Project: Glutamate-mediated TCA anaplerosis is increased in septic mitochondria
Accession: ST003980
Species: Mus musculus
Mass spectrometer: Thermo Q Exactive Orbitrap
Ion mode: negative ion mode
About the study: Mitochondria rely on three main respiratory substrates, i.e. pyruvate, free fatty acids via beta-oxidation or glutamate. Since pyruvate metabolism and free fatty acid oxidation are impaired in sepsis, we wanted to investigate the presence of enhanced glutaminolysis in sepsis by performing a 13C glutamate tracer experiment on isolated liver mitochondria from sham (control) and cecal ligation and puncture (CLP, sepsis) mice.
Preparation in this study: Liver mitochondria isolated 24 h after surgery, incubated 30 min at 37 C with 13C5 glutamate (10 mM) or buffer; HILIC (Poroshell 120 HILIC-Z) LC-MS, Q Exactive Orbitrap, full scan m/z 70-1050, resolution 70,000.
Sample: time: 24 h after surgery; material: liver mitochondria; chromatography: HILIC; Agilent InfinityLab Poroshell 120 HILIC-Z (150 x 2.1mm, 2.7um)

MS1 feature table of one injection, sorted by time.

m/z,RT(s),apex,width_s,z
268.229,1797,6.1e5,6,1
328.250,1797,4.8e5,6,1
439.308,1797,3.5e5,13,1
232.171,1798,3.6e5,6,-
376.262,1798,2.5e5,29,-
313.176,1799,3.4e5,9,-
428.209,1799,3.3e5,5,1
199.171,1800,2.3e6,6,1
447.324,1800,1.9e5,6,-
323.169,1800,1.1e6,19,1
558.450,1800,2.8e5,13,-
311.177,1801,9.4e5,5,1
311.157,1801,5.0e5,10,1
480.311,1801,3.3e5,89,-
393.349,1801,3.2e5,6,1
267.197,1801,3.1e5,7,-
311.184,1801,2.4e5,9,-
643.444,1802,3.4e5,8,1
275.169,1802,2.3e5,6,-
325.286,1802,3.1e5,6,1
495.280,1803,3.0e5,3,-
393.173,1803,2.0e6,9,1
77.794,1803,3.3e5,9,-
481.259,1803,2.8e5,6,-
385.308,1803,2.8e5,7,1
806.498,1803,2.7e5,10,1
832.514,1803,2.3e5,10,1
323.200,1803,2.1e5,5,-
125.097,1804,3.0e6,7,1
203.129,1804,1.0e6,7,1
183.012,1804,8.1e5,9,-
347.245,1804,6.1e5,6,-
143.108,1805,4.0e5,9,-
469.439,1806,4.1e5,14,-
430.207,1806,2.4e5,5,-
198.150,1806,1.9e5,7,-
361.239,1807,2.1e5,5,-
391.310,1808,3.4e5,8,1
443.387,1808,2.7e5,17,1
416.359,1809,7.1e5,8,1
